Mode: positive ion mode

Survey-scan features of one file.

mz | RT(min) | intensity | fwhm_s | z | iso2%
218.974 | 0.96 | 3.4e3 | 4 | - | -
241.979 | 0.96 | 2.7e3 | 5 | - | -
158.026 | 0.97 | 2.1e4 | 60 | - | -
203.032 | 0.97 | 5.1e3 | 8 | - | -
130.030 | 0.99 | 3.1e3 | 2 | - | -
347.149 | 1.00 | 5.4e3 | 2 | - | -
86.096 | 1.01 | 1.6e4 | 3 | 1 | -
300.006 | 1.01 | 5.0e3 | 4 | - | -
233.043 | 1.01 | 4.5e3 | 4 | - | -
200.075 | 1.01 | 4.0e3 | 3 | - | -
470.184 | 1.01 | 3.1e3 | 2 | 1 | -
318.017 | 1.01 | 2.8e3 | 3 | - | -
432.239 | 1.01 | 2.8e3 | 3 | - | -
399.109 | 1.01 | 2.7e3 | 3 | - | -
234.065 | 1.01 | 5.1e3 | 4 | - | -
275.090 | 1.01 | 4.2e3 | 3 | - | -
88.953 | 1.02 | 2.1e4 | 2 | - | -
77.039 | 1.02 | 1.2e4 | 2 | - | -
220.876 | 1.02 | 8.4e3 | 2 | - | -
88.022 | 1.02 | 8.3e3 | 2 | - | -
368.845 | 1.02 | 5.8e3 | 2 | - | -
428.001 | 1.02 | 3.6e3 | 2 | - | -
170.066 | 1.03 | 8.2e3 | 6 | 2 | -
193.068 | 1.03 | 3.3e3 | 6 | 2 | -
385.127 | 1.04 | 1.8e4 | 6 | 1 | -
136.061 | 1.04 | 5.0e3 | 6 | - | -
327.056 | 1.04 | 3.3e3 | 6 | 2 | -
174.148 | 1.04 | 8.9e3 | 8 | 1 | -
613.158 | 1.05 | 5.7e3 | 5 | 1 | 16
484.116 | 1.05 | 3.8e3 | 5 | 1 | -
280.092 | 1.05 | 3.0e3 | 3 | - | -
326.057 | 1.06 | 1.6e4 | 5 | 2 | -
345.029 | 1.06 | 6.4e3 | 6 | 2 | -
156.043 | 1.06 | 4.8e3 | 3 | - | -
129.979 | 1.06 | 3.1e3 | 4 | - | -
128.951 | 1.07 | 1.5e4 | 165 | - | -
195.963 | 1.12 | 4.5e3 | 5 | - | -
129.979 | 1.12 | 2.8e3 | 2 | - | -
236.995 | 1.12 | 2.7e3 | 2 | - | -
158.961 | 1.13 | 6.1e3 | 29 | - | -
130.966 | 1.13 | 1.2e4 | 81 | - | -
203.034 | 1.15 | 5.3e3 | 10 | - | -
185.022 | 1.16 | 5.0e3 | 30 | - | -
159.968 | 1.17 | 8.0e3 | 76 | - | -
236.999 | 1.17 | 2.9e3 | 3 | - | -
112.978 | 1.18 | 5.0e3 | 36 | - | -
203.092 | 1.19 | 7.0e3 | 2 | - | -
146.976 | 1.20 | 2.7e3 | 11 | - | -
156.040 | 1.20 | 5.1e3 | 51 | - | -
126.989 | 1.20 | 3.2e3 | 28 | - | -
241.976 | 1.20 | 3.1e3 | 4 | - | -
182.984 | 1.21 | 3.4e3 | 36 | - | -
236.999 | 1.22 | 2.9e3 | 5 | - | -
239.966 | 1.22 | 3.1e3 | 9 | - | -
218.974 | 1.23 | 4.2e3 | 15 | - | -
111.009 | 1.23 | 3.7e3 | 77 | - | -
195.966 | 1.24 | 4.1e3 | 5 | - | -
195.962 | 1.25 | 4.1e3 | 42 | - | -
119.035 | 1.27 | 6.9e3 | 5 | - | -
352.055 | 1.27 | 4.0e3 | 4 | 1 | -
348.069 | 1.29 | 1.4e4 | 6 | 1 | -
255.006 | 1.33 | 2.8e3 | 4 | - | -
146.976 | 1.34 | 2.8e3 | 7 | - | -
274.965 | 1.34 | 2.8e3 | 33 | - | -
220.023 | 1.35 | 4.8e3 | 23 | - | -
129.980 | 1.36 | 3.5e3 | 4 | - | -
185.115 | 1.36 | 4.6e3 | 4 | - | -
273.955 | 1.37 | 1.1e4 | 41 | - | -
236.070 | 1.37 | 2.3e4 | 44 | - | -
218.151 | 1.38 | 9.3e3 | 24 | 1 | -
255.942 | 1.38 | 7.5e3 | 45 | - | -
316.051 | 1.38 | 5.1e3 | 95 | 1 | -
241.976 | 1.38 | 3.0e3 | 3 | - | -
272.933 | 1.39 | 4.5e3 | 49 | - | -
239.966 | 1.39 | 3.2e3 | 3 | - | -
322.053 | 1.43 | 6.2e3 | 3 | - | -
234.028 | 1.45 | 2.7e3 | 2 | - | -
429.067 | 1.46 | 7.4e3 | 8 | - | -
293.073 | 1.47 | 4.1e3 | 4 | - | -
413.086 | 1.47 | 3.0e3 | 5 | - | -
237.989 | 1.48 | 7.0e3 | 7 | - | -
368.051 | 1.48 | 5.9e3 | 6 | - | -
229.155 | 1.48 | 4.7e3 | 3 | - | -
639.115 | 1.48 | 3.2e3 | 5 | 1 | -
355.071 | 1.48 | 3.2e3 | 7 | - | -
239.009 | 1.48 | 2.7e3 | 3 | - | -
159.027 | 1.48 | 1.7e4 | 9 | - | -
429.606 | 1.48 | 6.4e3 | 4 | 2 | -
322.055 | 1.48 | 6.1e3 | 6 | - | -
369.012 | 1.48 | 5.1e3 | 7 | - | -
371.050 | 1.49 | 2.2e4 | 7 | 1 | -
119.035 | 1.49 | 1.8e4 | 6 | - | -
621.119 | 1.49 | 1.3e4 | 5 | - | -
135.030 | 1.49 | 1.0e4 | 6 | - | -
154.021 | 1.49 | 8.6e3 | 7 | 2 | -
370.028 | 1.49 | 8.0e3 | 7 | - | -
205.020 | 1.49 | 6.7e3 | 7 | 1 | -
163.026 | 1.49 | 3.3e3 | 7 | - | -
357.034 | 1.49 | 3.1e3 | 3 | 1 | -
638.110 | 1.49 | 1.6e4 | 4 | - | -
